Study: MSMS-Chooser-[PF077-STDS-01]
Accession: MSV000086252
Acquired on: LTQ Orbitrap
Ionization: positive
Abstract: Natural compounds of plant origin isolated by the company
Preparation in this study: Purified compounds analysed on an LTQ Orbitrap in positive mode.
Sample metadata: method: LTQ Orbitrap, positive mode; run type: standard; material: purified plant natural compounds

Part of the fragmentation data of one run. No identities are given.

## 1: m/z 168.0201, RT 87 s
61.011	0.19
62.019	0.08
62.991	0.54
64.986	0.05
72.938	0.04
78.014	1.00
79.022	0.40
80.010	0.09
90.948	0.04
108.016	0.42
114.986	0.05
123.991	0.18
124.990	0.06
129.012	0.03
131.007	0.05
134.920	0.05
134.956	0.22
138.018	0.40
144.988	0.26
145.985	0.08
150.951	0.37
152.930	0.04
152.966	0.26

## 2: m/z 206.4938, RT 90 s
60.089	0.05
61.011	0.07
62.991	0.25
73.065	0.11
78.014	1.00
79.022	0.75
80.981	0.05
84.960	0.15
113.042	0.06
123.992	0.15
128.107	0.31
134.956	0.13
144.988	0.40
146.986	0.07
150.951	0.26
152.967	0.12
153.993	0.07
168.961	0.17
178.946	0.28
183.969	0.08
196.956	0.47

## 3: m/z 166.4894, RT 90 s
61.011	0.21
62.019	0.46
62.991	0.48
64.015	0.06
78.014	0.96
79.022	1.00
81.018	0.12
84.960	0.39
88.076	0.09
102.970	0.10
114.986	0.13
115.984	0.10
116.005	0.13
122.994	0.13
123.991	0.45
124.990	0.53
132.961	0.09
134.919	0.10
134.956	0.07
143.990	0.08
144.988	0.11
145.985	0.28
148.955	0.18
150.951	0.27
150.971	0.09
153.960	0.19
154.993	0.10
157.011	0.07

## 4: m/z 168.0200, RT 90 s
61.011	0.18
62.019	0.08
62.991	0.53
64.986	0.04
72.937	0.04
78.014	1.00
79.022	0.42
80.010	0.07
90.948	0.03
108.016	0.42
114.986	0.04
123.991	0.19
124.990	0.04
129.012	0.03
131.007	0.04
134.920	0.06
134.956	0.22
138.018	0.40
144.988	0.29
145.985	0.09
150.951	0.39
152.931	0.05
152.948	0.03
152.966	0.27

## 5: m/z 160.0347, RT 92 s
63.998	0.03
65.994	0.04
79.022	0.77
80.021	0.23
80.025	0.70
81.017	1.00
82.021	0.68
116.005	0.28
117.003	0.05
118.001	0.10
125.010	0.05

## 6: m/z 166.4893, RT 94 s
61.011	0.22
62.019	0.49
62.991	0.41
64.015	0.09
78.014	0.98
79.022	1.00
80.025	0.08
81.017	0.16
84.960	0.42
102.971	0.07
114.986	0.15
115.984	0.13
116.005	0.12
122.994	0.07
123.991	0.42
124.990	0.52
132.961	0.10
133.997	0.08
134.920	0.11
137.977	0.07
144.988	0.16
145.986	0.25
148.955	0.14
150.951	0.22
150.971	0.10
152.950	0.07
153.959	0.24
154.993	0.13

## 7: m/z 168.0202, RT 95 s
61.011	0.21
62.019	0.09
62.991	0.58
64.986	0.04
72.938	0.04
78.014	1.00
79.022	0.42
80.010	0.08
90.948	0.05
108.016	0.46
114.986	0.04
123.991	0.19
124.990	0.05
125.989	0.03
131.007	0.07
134.920	0.07
134.956	0.22
138.018	0.36
144.988	0.25
145.986	0.09
150.951	0.38
152.930	0.05
152.966	0.25

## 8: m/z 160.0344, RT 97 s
63.998	0.03
65.994	0.04
79.022	0.79
80.021	0.23
80.025	0.68
81.017	1.00
82.021	0.66
86.004	0.03
107.000	0.04
116.005	0.41
117.003	0.07
118.001	0.12
125.010	0.09

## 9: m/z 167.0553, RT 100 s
61.011	0.18
62.019	0.10
62.991	0.53
78.014	1.00
79.022	0.38
84.960	0.07
114.986	0.05
123.991	0.24
124.990	0.04
134.920	0.04
134.956	0.23
144.988	0.36
149.045	0.05
150.951	0.39
152.967	0.25
153.993	0.04
167.055	0.49

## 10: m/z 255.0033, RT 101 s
60.015	0.04
61.011	0.06
66.888	0.04
79.022	0.05
92.007	0.06
98.976	0.54
116.986	0.42
132.961	0.23
134.997	0.23
148.956	0.32
150.971	0.25
166.966	0.16
176.951	0.23
176.989	0.15
177.039	0.06
179.119	0.07
194.962	0.45
195.000	1.00
213.011	0.19

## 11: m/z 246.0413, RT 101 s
57.034	0.05
61.011	0.03
71.930	0.04
79.022	0.05
90.948	0.05
98.976	0.14
116.986	0.14
134.920	0.21
134.997	0.08
137.943	0.04
150.952	0.05
152.931	0.13
159.065	0.22
167.954	0.23
168.962	0.03
176.989	0.11
185.964	1.00
194.999	0.39
197.947	0.04
213.011	0.06
227.957	0.05

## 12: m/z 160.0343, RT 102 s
63.998	0.03
65.994	0.04
79.022	0.69
80.021	0.22
80.025	0.62
81.017	1.00
82.021	0.62
86.004	0.04
107.000	0.05
116.005	0.55
117.003	0.09
118.001	0.12
125.010	0.11

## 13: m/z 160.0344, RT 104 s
63.998	0.04
65.994	0.05
79.022	0.81
80.021	0.24
80.025	0.66
81.017	1.00
82.021	0.68
86.004	0.03
95.009	0.04
107.000	0.07
116.005	0.72
117.003	0.12
118.001	0.17
125.010	0.17
127.007	0.04

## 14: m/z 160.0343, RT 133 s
79.022	0.32
80.021	0.08
80.025	0.30
81.017	0.45
82.021	0.28
86.004	0.06
95.009	0.05
107.000	0.12
116.005	1.00
117.003	0.14
118.001	0.09
125.010	0.17

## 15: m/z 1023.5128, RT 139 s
71.050	0.05
74.926	0.04
85.029	0.13
97.028	0.12
108.885	0.04
110.145	0.05
161.096	0.07
231.827	0.05
269.190	0.08
293.810	0.05
391.265	0.06
409.273	0.08
1012.055	0.06
1023.511	1.00

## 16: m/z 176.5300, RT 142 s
86.004	0.05
95.009	0.03
107.000	0.13
116.005	1.00
117.003	0.11
125.010	0.20
137.002	0.05
146.007	0.17
147.005	0.03
152.989	0.04
163.039	0.10

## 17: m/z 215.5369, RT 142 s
56.965	0.12
70.981	0.06
88.991	0.03
133.028	0.03
134.978	0.25
144.025	0.05
152.989	0.33
156.016	0.08
163.039	1.00
164.042	0.10
165.022	0.69
167.004	0.15
171.000	0.06
174.027	0.82
185.015	0.05
195.023	0.03

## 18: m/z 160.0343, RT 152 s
79.022	0.19
80.021	0.05
80.025	0.15
81.017	0.22
82.021	0.14
86.004	0.06
95.009	0.04
107.000	0.11
116.005	1.00
117.003	0.11
118.001	0.06
125.010	0.18
126.008	0.04

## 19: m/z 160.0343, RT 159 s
79.022	0.16
80.021	0.04
80.025	0.13
81.017	0.20
82.021	0.14
86.004	0.07
95.009	0.05
107.000	0.11
116.005	1.00
117.003	0.12
118.001	0.05
125.010	0.20

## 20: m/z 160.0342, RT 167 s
79.022	0.13
80.021	0.04
80.025	0.11
81.017	0.15
82.021	0.11
86.004	0.08
95.009	0.06
107.000	0.09
116.005	1.00
117.002	0.12
118.001	0.06
125.010	0.22

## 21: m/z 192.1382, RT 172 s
54.078	0.06
61.011	0.44
62.019	0.14
79.021	0.23
114.091	0.20
119.049	1.00
120.940	0.07
150.951	0.51
168.961	0.59
192.138	0.96

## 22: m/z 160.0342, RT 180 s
79.021	0.09
80.025	0.07
81.017	0.11
82.020	0.07
86.004	0.07
95.009	0.06
107.000	0.11
116.005	1.00
117.002	0.13
118.001	0.04
125.010	0.18

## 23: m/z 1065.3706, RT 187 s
135.106	0.06
158.996	0.09
161.952	0.05
164.061	0.05
177.006	0.07
189.007	0.22
268.966	0.07
326.314	0.08
334.997	0.08
396.463	0.07
415.024	0.08
431.015	0.09
509.259	0.18
647.313	0.11
761.341	0.09
804.141	0.07
987.354	1.00

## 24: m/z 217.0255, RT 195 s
57.033	0.06
61.011	0.16
79.022	0.12
139.052	0.07
149.023	0.30
150.951	0.18
157.011	1.00
158.992	0.17
168.962	0.13
214.165	0.06

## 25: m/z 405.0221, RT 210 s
92.012	0.05
98.984	1.00
116.995	0.05
174.992	0.25
204.001	0.04
251.001	0.21
327.009	0.17
388.831	0.03

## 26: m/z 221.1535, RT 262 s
61.011	0.15
62.019	0.08
79.022	0.28
84.960	0.11
92.005	0.20
101.950	0.22
119.960	0.12
122.941	0.17
135.958	0.08
137.096	0.09
137.971	0.08
150.951	0.13
151.953	0.11
152.951	1.00
154.967	0.49
156.947	0.11
161.002	0.57
170.962	0.86
180.945	0.09
180.984	0.09
197.958	0.13
197.974	0.19
198.957	0.49
205.982	0.08
215.984	0.13
221.154	0.10

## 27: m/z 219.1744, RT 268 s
51.031	0.03
60.053	0.04
61.011	0.27
62.930	0.04
79.022	0.08
103.061	0.04
133.959	0.12
134.956	0.47
150.951	0.65
152.966	0.51
159.006	1.00
168.961	0.30
178.946	0.38
195.958	0.07
196.956	0.58
200.998	0.12
203.108	0.04
206.785	0.04
219.174	0.24

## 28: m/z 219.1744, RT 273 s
61.011	0.18
79.021	0.05
90.948	0.04
133.959	0.10
134.956	0.38
150.951	0.64
152.966	0.47
159.006	1.00
168.961	0.31
178.946	0.25
195.960	0.04
196.956	0.56
201.000	0.09
219.173	0.20

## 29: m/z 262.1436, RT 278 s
101.950	0.06
115.142	0.05
192.962	0.06
193.964	0.09
194.970	0.07
197.974	0.15
198.957	0.13
202.893	0.06
238.961	0.10
262.143	1.00

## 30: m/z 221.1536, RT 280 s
61.011	0.14
79.022	0.24
86.076	0.06
101.950	0.16
111.080	0.12
119.960	0.08
122.940	0.19
134.956	0.07
135.956	0.08
151.952	0.07
152.951	1.00
153.967	0.09
154.967	0.40
156.946	0.14
161.002	0.41
161.095	0.20
169.963	0.07
170.962	0.67
197.958	0.12
197.974	0.22
198.956	0.44
205.982	0.08
221.153	0.10

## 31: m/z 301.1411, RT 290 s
62.019	0.39
92.012	0.06
179.954	0.07
180.984	0.10
223.944	0.41
295.881	0.05
301.141	1.00

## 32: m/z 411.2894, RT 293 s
90.103	0.51
92.006	0.97
92.095	0.48
101.889	0.46
200.872	0.52
269.190	1.00
312.340	0.57
313.033	0.54
326.834	0.66
411.292	0.73

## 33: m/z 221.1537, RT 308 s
60.942	0.05
61.011	0.12
79.022	0.23
84.960	0.09
90.976	0.05
92.004	0.10
101.950	0.13
119.960	0.10
122.941	0.15
134.956	0.07
135.956	0.05
152.951	1.00
153.968	0.08
154.967	0.48
156.946	0.12
159.006	0.05
161.002	0.24
170.962	0.78
180.984	0.10
197.957	0.07
197.974	0.07
198.957	0.36
221.153	0.10

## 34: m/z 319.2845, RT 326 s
61.011	0.07
84.960	0.44
86.083	0.04
89.060	0.03
92.005	0.06
130.965	0.04
162.973	0.31
180.984	1.00
181.988	0.04
198.994	0.20
240.987	0.37
258.997	0.03
268.887	0.06
278.871	0.06
296.881	0.04

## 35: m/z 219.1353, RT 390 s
57.986	0.03
60.928	0.04
61.011	0.12
72.938	0.06
79.022	0.13
90.948	0.04
124.996	0.05
133.959	0.23
134.956	0.77
136.087	0.06
138.951	0.05
149.955	0.06
150.951	0.98
151.969	0.12
152.967	0.82
168.949	0.07
168.962	0.50
175.982	0.05
178.109	0.05
178.946	0.51
195.959	0.09
196.957	1.00
219.136	0.09

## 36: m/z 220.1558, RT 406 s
61.011	0.09
72.938	0.06
79.022	0.10
89.940	0.03
90.948	0.06
134.956	0.73
150.951	1.00
152.967	0.84
168.962	0.57
175.983	0.03
178.946	0.50
196.957	0.90

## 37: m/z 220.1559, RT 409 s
61.011	0.11
72.937	0.05
79.022	0.10
89.940	0.04
90.948	0.06
134.956	0.73
150.951	1.00
152.967	0.82
168.961	0.59
175.982	0.03
178.946	0.46
196.956	0.87
220.155	0.06

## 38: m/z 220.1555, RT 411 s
61.011	0.09
72.938	0.05
79.022	0.10
89.940	0.05
90.948	0.05
134.956	0.70
150.951	0.97
152.967	0.75
168.961	0.58
175.983	0.03
177.113	0.03
178.946	0.48
196.956	1.00
220.156	0.06

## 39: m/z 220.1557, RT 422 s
61.011	0.07
72.938	0.05
79.022	0.09
89.940	0.03
90.948	0.05
109.076	0.05
111.092	0.05
112.087	0.03
134.956	0.64
136.087	0.04
137.082	0.03
137.107	0.04
138.102	0.04
150.951	1.00
152.967	0.70
161.082	0.03
168.962	0.52
175.983	0.04
177.113	0.05
178.946	0.47
179.092	0.08
179.129	0.03
196.956	0.90
203.129	0.04
220.155	0.12

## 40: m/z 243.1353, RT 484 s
77.944	0.04
78.876	0.04
81.045	0.04
95.061	0.04
97.076	0.08
120.056	0.22
122.072	0.11
124.087	0.07
134.071	0.11
134.082	0.04
136.087	0.06
160.087	0.07
161.082	0.91
163.098	0.10
175.098	0.13
178.960	0.06
179.092	0.22
201.113	0.08
202.109	1.00
203.117	0.06
216.123	0.07
220.119	0.48
243.136	0.63

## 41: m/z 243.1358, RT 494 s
79.030	0.04
95.060	0.05
112.989	0.04
120.056	0.14
122.071	0.05
123.031	0.04
134.071	0.05
136.087	0.05
146.071	0.05
149.083	0.07
159.066	0.05
160.087	0.08
161.082	0.85
163.098	0.07
179.093	0.14
188.094	0.05
190.996	0.05
194.789	0.05
201.116	0.05
202.109	1.00
220.120	0.50
226.110	0.04
243.135	0.60

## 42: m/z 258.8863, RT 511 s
55.935	0.06
61.012	0.08
79.022	0.06
134.956	0.10
136.953	0.10
148.956	0.06
152.951	0.26
152.967	0.09
154.967	0.08
155.975	0.07
160.193	0.06
168.963	0.08
170.961	0.19
176.951	0.08
178.946	0.07
190.968	0.13
194.962	0.08
196.957	0.25
198.956	0.29
207.875	0.31
215.901	0.12
225.886	1.00
235.871	0.46
235.894	0.11
235.964	0.11
243.897	0.07
248.903	0.07
253.882	0.17

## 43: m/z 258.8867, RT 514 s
55.935	0.07
79.022	0.08
84.960	0.07
113.963	0.05
132.960	0.07
134.955	0.13
136.952	0.08
150.951	0.19
151.951	0.05
152.950	0.24
152.966	0.11
154.966	0.06
166.967	0.06
168.961	0.10
170.961	0.17
178.946	0.18
180.941	0.08
190.967	0.16
196.956	0.31
197.891	0.07
198.953	0.27
207.875	0.19
215.900	0.11
225.886	1.00
235.870	0.41
235.965	0.09
253.880	0.27
253.925	0.05

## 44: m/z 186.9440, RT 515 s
55.935	0.81
72.938	0.12
73.945	0.11
74.953	0.10
88.969	0.08
90.948	0.43
91.956	0.09
105.935	0.33
108.958	0.10
113.963	0.16
116.952	0.10
117.959	0.08
118.942	0.14
118.967	0.21
119.975	0.37
123.945	0.51
125.961	0.12
128.951	0.40
131.974	0.09
134.962	0.11
135.945	0.20
136.953	0.24
146.961	0.49
153.956	0.27
159.969	0.12
163.940	0.62
163.962	0.13
181.950	1.00
